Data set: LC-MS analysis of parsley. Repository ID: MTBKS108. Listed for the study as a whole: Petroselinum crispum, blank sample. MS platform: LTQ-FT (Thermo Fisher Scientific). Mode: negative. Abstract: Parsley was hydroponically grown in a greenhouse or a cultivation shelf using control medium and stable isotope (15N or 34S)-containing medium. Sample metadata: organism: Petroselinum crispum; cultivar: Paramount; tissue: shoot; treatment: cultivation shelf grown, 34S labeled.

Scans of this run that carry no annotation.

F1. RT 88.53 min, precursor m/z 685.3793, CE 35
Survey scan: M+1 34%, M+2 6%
211.1887 ... 36 / 249.2629 ... 65 / 250.2975 ... 103 / 251.2943 ... 73 / 255.2590 ... 207 / 256.2491 ... 131 / 259.1945 ... 23 / 279.3499 ... 465 / 321.3464 ... 64 / 368.8974 ... 60 / 405.3125 ... 38 / 407.4857 ... 31 / 409.2974 ... 74 / 424.4301 ... 76 / 425.4037 ... 25 / 442.1547 ... 31 / 451.5358 ... 52 / 475.3954 ... 34 / 485.3771 ... 26 / 486.2947 ... 66 / 487.3049 ... 43 / 537.1723 ... 36 / 551.5742 ... 52 / 579.9164 ... 31 / 603.4632 ... 23 / 607.6375 ... 28 / 611.1903 ... 39 / 613.5154 ... 57 / 626.0697 ... 41 / 639.6542 ... 35 / 641.1694 ... 1000 / 642.2240 ... 82 / 643.2225 ... 30 / 650.9581 ... 32 / 655.3814 ... 22 / 669.4228 ... 111

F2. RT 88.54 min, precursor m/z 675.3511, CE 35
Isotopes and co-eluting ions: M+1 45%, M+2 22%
235.0829 ... 81 / 273.1102 ... 36 / 291.3514 ... 120 / 317.0720 ... 36 / 389.4001 ... 34 / 407.3392 ... 84 / 437.0048 ... 98 / 477.1859 ... 118 / 511.0234 ... 81 / 537.2059 ... 94 / 555.6109 ... 36 / 557.8059 ... 95 / 576.0378 ... 34 / 583.7361 ... 68 / 605.6887 ... 93 / 609.8005 ... 118 / 611.3902 ... 45 / 612.8519 ... 237 / 625.2498 ... 73 / 629.0331 ... 108 / 630.3083 ... 42 / 631.7951 ... 38 / 637.6804 ... 91 / 653.0193 ... 99 / 657.2840 ... 1000 / 658.0145 ... 23 / 666.5543 ... 125

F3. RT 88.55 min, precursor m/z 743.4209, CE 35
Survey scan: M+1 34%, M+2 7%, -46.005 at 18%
260.1604 ... 96 / 408.2343 ... 230 / 413.4351 ... 232 / 414.4094 ... 186 / 416.0947 ... 168 / 497.7462 ... 144 / 501.9974 ... 104 / 513.8364 ... 108 / 563.4210 ... 321 / 612.2780 ... 139 / 642.5264 ... 92 / 649.7090 ... 92 / 654.4380 ... 49 / 659.8596 ... 154 / 676.4161 ... 70 / 682.4344 ... 42 / 684.7206 ... 104 / 697.0797 ... 95 / 698.1320 ... 1000 / 698.8474 ... 252 / 708.4544 ... 162 / 712.6021 ... 65 / 722.6182 ... 378 / 726.6804 ... 607

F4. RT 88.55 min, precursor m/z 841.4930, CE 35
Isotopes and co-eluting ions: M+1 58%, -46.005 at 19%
465.0803 ... 185 / 476.1718 ... 420 / 527.0031 ... 275 / 541.5736 ... 225 / 545.1951 ... 131 / 552.2192 ... 506 / 555.4781 ... 583 / 613.3710 ... 230 / 621.4645 ... 77 / 670.5439 ... 248 / 679.4219 ... 266 / 717.4927 ... 383 / 721.2161 ... 194 / 724.8517 ... 777 / 753.2606 ... 167 / 755.2825 ... 113 / 756.9371 ... 752 / 767.6231 ... 283 / 782.5962 ... 158 / 783.8160 ... 240 / 795.0710 ... 242 / 797.6241 ... 1000 / 804.8543 ... 743 / 805.7951 ... 282 / 819.1910 ... 921 / 822.7853 ... 373 / 823.5628 ... 991

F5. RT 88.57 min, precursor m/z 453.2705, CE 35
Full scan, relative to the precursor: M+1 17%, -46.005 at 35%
407.4264 ... 1000 / 435.1010 ... 55

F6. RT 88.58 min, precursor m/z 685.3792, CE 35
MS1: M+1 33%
232.0167 ... 31 / 247.0933 ... 22 / 249.0933 ... 157 / 250.2159 ... 116 / 251.1749 ... 90 / 255.3076 ... 326 / 256.3036 ... 155 / 279.3000 ... 400 / 280.3122 ... 633 / 337.1208 ... 38 / 356.0322 ... 51 / 399.8028 ... 45 / 407.0737 ... 34 / 408.3907 ... 21 / 423.4175 ... 94 / 435.4821 ... 42 / 449.5307 ... 22 / 450.2133 ... 28 / 451.1943 ... 33 / 463.3103 ... 148 / 481.3215 ... 67 / 486.3057 ... 160 / 538.6356 ... 30 / 573.6052 ... 22 / 574.3289 ... 111 / 595.8930 ... 78 / 623.5850 ... 64 / 638.7150 ... 32 / 639.3511 ... 29 / 640.7046 ... 437 / 641.3286 ... 1000 / 643.0052 ... 99 / 649.5794 ... 42 / 667.6249 ... 93 / 669.3637 ... 41 / 669.9937 ... 96

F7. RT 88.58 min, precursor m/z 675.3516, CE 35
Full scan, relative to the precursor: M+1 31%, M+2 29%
215.1662 ... 136 / 234.0076 ... 135 / 247.1385 ... 358 / 249.0982 ... 104 / 271.1604 ... 128 / 293.1571 ... 110 / 313.1541 ... 103 / 314.3900 ... 211 / 322.9999 ... 123 / 329.3794 ... 196 / 363.3859 ... 78 / 400.9684 ... 78 / 437.4530 ... 66 / 483.3271 ... 329 / 491.4807 ... 149 / 505.4886 ... 175 / 525.3309 ... 450 / 545.1909 ... 215 / 591.3211 ... 143 / 612.2698 ... 122 / 625.1609 ... 281 / 629.3216 ... 213 / 631.3787 ... 639 / 638.6891 ... 295 / 647.1475 ... 72 / 656.9733 ... 1000 / 657.8335 ... 60

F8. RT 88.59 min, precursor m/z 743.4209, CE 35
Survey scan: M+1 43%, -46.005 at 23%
280.2100 ... 265 / 281.2838 ... 233 / 392.2284 ... 383 / 473.0530 ... 135 / 492.1157 ... 136 / 505.6736 ... 160 / 507.4152 ... 430 / 508.4786 ... 371 / 612.2498 ... 1000 / 641.9372 ... 881 / 658.1130 ... 537 / 663.5559 ... 152 / 674.4821 ... 272 / 680.1500 ... 137 / 686.5377 ... 127 / 698.2790 ... 979 / 698.9349 ... 917 / 699.9682 ... 339 / 704.1238 ... 356 / 724.6513 ... 593 / 726.3835 ... 160 / 727.0151 ... 169

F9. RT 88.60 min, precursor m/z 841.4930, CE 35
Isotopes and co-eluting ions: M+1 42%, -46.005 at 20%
305.0347 ... 622 / 331.3479 ... 104 / 357.3234 ... 313 / 433.2124 ... 406 / 446.2787 ... 391 / 485.3542 ... 276 / 492.3257 ... 272 / 496.3268 ... 381 / 519.3898 ... 276 / 533.1974 ... 424 / 563.0807 ... 195 / 587.6448 ... 435 / 617.0270 ... 227 / 621.1124 ... 145 / 642.1391 ... 135 / 651.4267 ... 79 / 709.6740 ... 286 / 720.5079 ... 793 / 725.5353 ... 629 / 747.9508 ... 424 / 752.6783 ... 203 / 754.8052 ... 152 / 757.1590 ... 1000 / 761.5512 ... 218 / 779.5911 ... 226 / 791.9282 ... 615 / 793.6407 ... 297 / 795.3050 ... 333 / 797.1354 ... 506 / 797.8097 ... 302 / 803.5497 ... 202 / 805.4985 ... 211 / 813.6256 ... 391 / 823.2095 ... 592 / 824.3997 ... 376

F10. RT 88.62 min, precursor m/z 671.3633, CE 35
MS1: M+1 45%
235.2266 ... 126 / 241.1656 ... 27 / 277.3169 ... 1000 / 279.2761 ... 23 / 280.1804 ... 39 / 345.2968 ... 24 / 349.1293 ... 101 / 367.2821 ... 43 / 374.9772 ... 26 / 411.4001 ... 21 / 427.3347 ... 63 / 468.1592 ... 54 / 485.0995 ... 77 / 487.4480 ... 33 / 506.0269 ... 163 / 539.4089 ... 22 / 547.6520 ... 24 / 551.4144 ... 23 / 571.8808 ... 42 / 573.2061 ... 35 / 585.1440 ... 39 / 587.6454 ... 123 / 603.1442 ... 198 / 611.3436 ... 146 / 625.4775 ... 52 / 627.3076 ... 199 / 633.3727 ... 25 / 634.9776 ... 25 / 643.3420 ... 80 / 644.9427 ... 33 / 652.6558 ... 54 / 653.3764 ... 460 / 654.6137 ... 100 / 666.0195 ... 22

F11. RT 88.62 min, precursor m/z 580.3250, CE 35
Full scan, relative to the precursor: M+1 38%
347.3146 ... 50 / 365.3469 ... 118 / 562.4444 ... 1000

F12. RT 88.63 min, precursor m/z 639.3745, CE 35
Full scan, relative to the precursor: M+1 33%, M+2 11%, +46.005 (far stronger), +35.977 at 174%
199.1974 ... 146 / 235.2285 ... 545 / 253.1494 ... 105 / 283.6987 ... 201 / 309.0206 ... 80 / 321.2810 ... 216 / 341.2155 ... 107 / 355.0450 ... 115 / 359.2140 ... 149 / 379.3667 ... 91 / 412.9226 ... 111 / 438.1453 ... 136 / 465.3696 ... 87 / 477.2761 ... 209 / 485.1313 ... 185 / 497.4463 ... 87 / 500.6001 ... 324 / 531.1937 ... 470 / 540.7707 ... 107 / 549.6414 ... 64 / 553.1398 ... 186 / 555.1383 ... 605 / 561.4874 ... 72 / 563.3257 ... 633 / 565.4526 ... 364 / 571.0737 ... 172 / 580.4717 ... 145 / 589.4599 ... 64 / 593.2298 ... 364 / 595.1307 ... 639 / 603.3954 ... 680 / 607.3665 ... 771 / 611.5537 ... 134 / 621.0693 ... 1000 / 621.6889 ... 442 / 622.6275 ... 72

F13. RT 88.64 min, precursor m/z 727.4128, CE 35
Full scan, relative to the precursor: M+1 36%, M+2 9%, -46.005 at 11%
277.2507 ... 69 / 296.8445 ... 100 / 359.2171 ... 69 / 371.2001 ... 54 / 435.4390 ... 94 / 447.6610 ... 34 / 448.4420 ... 72 / 450.8670 ... 23 / 452.4793 ... 21 / 465.1542 ... 54 / 489.7827 ... 76 / 527.9088 ... 52 / 539.3189 ... 20 / 561.3815 ... 31 / 586.4894 ... 41 / 600.6981 ... 41 / 627.6473 ... 24 / 633.6492 ... 43 / 637.8881 ... 33 / 644.7537 ... 57 / 647.1163 ... 147 / 648.3221 ... 38 / 652.3371 ... 32 / 663.4588 ... 36 / 664.3768 ... 34 / 670.5142 ... 74 / 681.3236 ... 357 / 682.3431 ... 1000 / 685.6197 ... 150 / 696.6235 ... 36 / 699.9148 ... 60 / 704.9191 ... 45 / 709.4392 ... 64 / 710.4614 ... 180 / 711.1277 ... 31

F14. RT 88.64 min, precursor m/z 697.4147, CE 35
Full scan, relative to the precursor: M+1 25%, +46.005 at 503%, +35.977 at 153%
209.2362 ... 36 / 240.2982 ... 96 / 251.1440 ... 94 / 277.9034 ... 68 / 283.0386 ... 21 / 303.1118 ... 21 / 399.3216 ... 56 / 421.2950 ... 44 / 440.5112 ... 77 / 443.6517 ... 208 / 445.4357 ... 52 / 463.3803 ... 201 / 501.3983 ... 36 / 512.9559 ... 242 / 517.2673 ... 74 / 557.1742 ... 73 / 563.2618 ... 69 / 567.5633 ... 66 / 577.2914 ... 61 / 582.5213 ... 100 / 591.6150 ... 32 / 613.3771 ... 77 / 617.7289 ... 110 / 619.6513 ... 62 / 631.3976 ... 110 / 643.4554 ... 316 / 647.4350 ... 171 / 651.2507 ... 251 / 652.1823 ... 21 / 653.7050 ... 63 / 659.8391 ... 157 / 665.2095 ... 29 / 670.3454 ... 83 / 679.0859 ... 1000 / 692.8854 ... 50 / 693.9211 ... 68

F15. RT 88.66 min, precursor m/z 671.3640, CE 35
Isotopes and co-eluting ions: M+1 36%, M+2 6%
235.1756 ... 54 / 277.2632 ... 1000 / 308.3148 ... 35 / 325.3799 ... 28 / 329.3978 ... 39 / 331.2935 ... 32 / 340.2012 ... 45 / 349.2193 ... 365 / 367.2112 ... 127 / 393.2344 ... 93 / 395.0684 ... 37 / 410.9023 ... 28 / 447.6684 ... 23 / 457.4415 ... 43 / 483.1747 ... 68 / 485.2634 ... 49 / 510.5978 ... 44 / 553.6529 ... 103 / 571.5153 ... 21 / 587.0701 ... 83 / 591.6523 ... 29 / 611.7292 ... 80 / 613.3057 ... 34 / 624.6981 ... 33 / 625.5069 ... 186 / 627.5342 ... 119 / 633.4916 ... 51 / 635.5150 ... 24 / 652.7090 ... 124 / 653.5206 ... 159 / 656.1386 ... 117 / 657.5632 ... 30

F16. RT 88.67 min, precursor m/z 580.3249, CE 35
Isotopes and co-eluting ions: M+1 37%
347.3565 ... 51 / 365.3927 ... 136 / 562.3374 ... 1000

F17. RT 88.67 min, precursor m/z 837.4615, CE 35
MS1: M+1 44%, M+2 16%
295.3087 ... 70 / 398.3385 ... 70 / 509.3007 ... 145 / 543.4468 ... 126 / 551.3117 ... 46 / 562.6891 ... 138 / 572.2256 ... 289 / 573.2055 ... 82 / 580.8977 ... 248 / 584.1104 ... 126 / 585.4940 ... 600 / 591.6152 ... 258 / 597.3769 ... 410 / 598.2339 ... 143 / 647.4974 ... 180 / 649.0164 ... 54 / 659.8749 ... 131 / 685.2272 ... 63 / 690.4268 ... 286 / 709.6249 ... 38 / 742.8185 ... 54 / 744.3636 ... 125 / 747.6938 ... 66 / 749.2750 ... 89 / 754.2429 ... 58 / 763.4987 ... 164 / 790.7260 ... 1000 / 791.4881 ... 308 / 818.9982 ... 462 / 819.8795 ... 846 / 821.2902 ... 81

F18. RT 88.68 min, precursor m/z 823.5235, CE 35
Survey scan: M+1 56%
365.2221 ... 66 / 739.4818 ... 97 / 763.4891 ... 1000 / 774.8604 ... 22 / 795.5253 ... 43 / 805.0532 ... 22

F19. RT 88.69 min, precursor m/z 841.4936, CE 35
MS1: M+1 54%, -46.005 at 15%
261.2808 ... 171 / 449.3923 ... 385 / 455.2191 ... 162 / 482.1193 ... 121 / 487.2457 ... 291 / 511.8842 ... 171 / 514.2327 ... 298 / 610.2817 ... 397 / 649.9977 ... 146 / 652.5557 ... 320 / 674.8684 ... 925 / 708.2067 ... 121 / 710.0236 ... 589 / 752.4280 ... 96 / 755.2508 ... 112 / 779.2876 ... 96 / 779.9462 ... 604 / 796.1509 ... 971 / 799.2092 ... 1000 / 810.2416 ... 198 / 817.0367 ... 828 / 824.7627 ... 753 / 825.6596 ... 191 / 828.0729 ... 427

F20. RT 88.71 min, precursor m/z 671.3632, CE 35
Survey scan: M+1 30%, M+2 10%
235.2599 ... 109 / 277.3392 ... 1000 / 322.9015 ... 22 / 342.9258 ... 21 / 346.9716 ... 43 / 349.2501 ... 214 / 367.1429 ... 34 / 500.0328 ... 43 / 520.6182 ... 62 / 524.0657 ... 72 / 525.6609 ... 43 / 553.7106 ... 35 / 562.9400 ... 53 / 570.4269 ... 27 / 597.7039 ... 67 / 609.7112 ... 24 / 611.8486 ... 50 / 619.5894 ... 40 / 625.3596 ... 67 / 627.4036 ... 128 / 628.9548 ... 46 / 636.1523 ... 47 / 644.0114 ... 30 / 652.6213 ... 68 / 653.5421 ... 291 / 654.3675 ... 33 / 656.3771 ... 23 / 661.4637 ... 38

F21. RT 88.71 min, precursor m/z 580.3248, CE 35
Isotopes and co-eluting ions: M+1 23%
347.3420 ... 48 / 365.2874 ... 114 / 562.4253 ... 1000

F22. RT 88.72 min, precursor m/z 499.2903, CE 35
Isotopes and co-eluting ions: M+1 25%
152.8350 ... 114 / 191.2313 ... 121 / 213.0647 ... 529 / 225.0876 ... 358 / 241.0869 ... 108 / 275.3264 ... 114 / 281.1337 ... 263 / 297.0591 ... 114 / 308.1007 ... 225 / 311.2178 ... 347 / 315.2970 ... 204 / 328.8317 ... 134 / 339.3584 ... 660 / 349.1720 ... 377 / 377.3871 ... 348 / 381.3201 ... 179 / 387.3148 ... 281 / 394.6999 ... 289 / 399.4363 ... 101 / 413.2424 ... 107 / 414.1767 ... 810 / 415.3200 ... 633 / 436.3551 ... 133 / 438.9525 ... 250 / 439.8117 ... 308 / 443.0227 ... 140 / 453.2003 ... 244 / 455.0539 ... 738 / 455.7229 ... 765 / 456.3297 ... 178 / 463.0644 ... 602 / 467.2024 ... 912 / 471.1589 ... 335 / 481.5279 ... 1000 / 483.3920 ... 128 / 487.1443 ... 267

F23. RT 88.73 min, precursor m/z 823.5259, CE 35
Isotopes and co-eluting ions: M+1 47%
585.6625 ... 26 / 591.4360 ... 22 / 679.6353 ... 30 / 739.6435 ... 30 / 763.3877 ... 1000 / 764.0057 ... 74 / 779.3989 ... 31 / 787.7598 ... 33 / 805.5159 ... 84

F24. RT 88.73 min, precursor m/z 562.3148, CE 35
269.0745 ... 314 / 347.3934 ... 1000 / 365.3542 ... 763 / 431.2134 ... 59

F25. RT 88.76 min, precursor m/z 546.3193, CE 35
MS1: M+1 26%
349.3928 ... 1000

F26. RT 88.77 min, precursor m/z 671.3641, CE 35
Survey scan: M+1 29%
235.0928 ... 78 / 254.2398 ... 23 / 277.3245 ... 1000 / 278.3410 ... 376 / 299.2887 ... 52 / 328.0581 ... 64 / 331.3380 ... 77 / 342.3447 ... 25 / 349.3052 ... 247 / 350.3759 ... 75 / 393.2580 ... 43 / 476.2054 ... 27 / 508.9720 ... 40 / 541.4069 ... 59 / 543.8196 ... 139 / 577.7520 ... 26 / 611.3801 ... 142 / 626.6890 ... 40 / 628.4138 ... 30 / 636.8715 ... 69 / 648.8490 ... 117 / 653.3986 ... 188 / 654.4263 ... 321 / 663.2280 ... 113

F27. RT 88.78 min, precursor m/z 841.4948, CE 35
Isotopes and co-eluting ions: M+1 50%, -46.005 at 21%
411.7880 ... 41 / 459.4015 ... 199 / 462.2767 ... 86 / 479.2446 ... 20 / 512.4113 ... 177 / 579.6274 ... 118 / 709.9695 ... 41 / 717.7027 ... 149 / 727.0516 ... 201 / 740.9512 ... 121 / 758.7021 ... 58 / 760.8922 ... 72 / 767.4412 ... 55 / 786.0516 ... 130 / 790.1041 ... 70 / 796.6019 ... 191 / 798.3151 ... 113 / 814.1938 ... 30 / 818.9728 ... 44 / 824.5662 ... 1000 / 827.3073 ... 81

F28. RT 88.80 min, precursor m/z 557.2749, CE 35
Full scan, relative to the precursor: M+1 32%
162.8656 ... 107 / 227.1726 ... 37 / 249.2575 ... 1000 / 277.3380 ... 38 / 281.0814 ... 33 / 283.2391 ... 26 / 301.0475 ... 27 / 302.1165 ... 46 / 313.1938 ... 21 / 465.5092 ... 30 / 473.5527 ... 39 / 513.1374 ... 582 / 513.7806 ... 55 / 521.2499 ... 57 / 539.6251 ... 25

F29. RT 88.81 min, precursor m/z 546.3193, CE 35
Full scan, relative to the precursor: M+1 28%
349.3290 ... 1000

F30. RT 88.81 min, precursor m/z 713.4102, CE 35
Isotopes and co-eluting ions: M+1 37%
233.0782 ... 50 / 253.1270 ... 58 / 265.2949 ... 51 / 273.1430 ... 33 / 277.1433 ... 25 / 279.2397 ... 116 / 353.2170 ... 33 / 416.3958 ... 138 / 433.2844 ... 21 / 459.2712 ... 324 / 460.4115 ... 248 / 461.2676 ... 76 / 485.1705 ... 747 / 542.6150 ... 31 / 551.9367 ... 102 / 567.5268 ... 108 / 569.4706 ... 104 / 578.3654 ... 162 / 589.2560 ... 21 / 593.6352 ... 89 / 601.3040 ... 244 / 609.6069 ... 25 / 613.4769 ... 44 / 662.4907 ... 126 / 666.7986 ... 406 / 667.4384 ... 886 / 669.4554 ... 274 / 677.3416 ... 134 / 681.8187 ... 124 / 683.5148 ... 341 / 685.1993 ... 55 / 695.0967 ... 1000
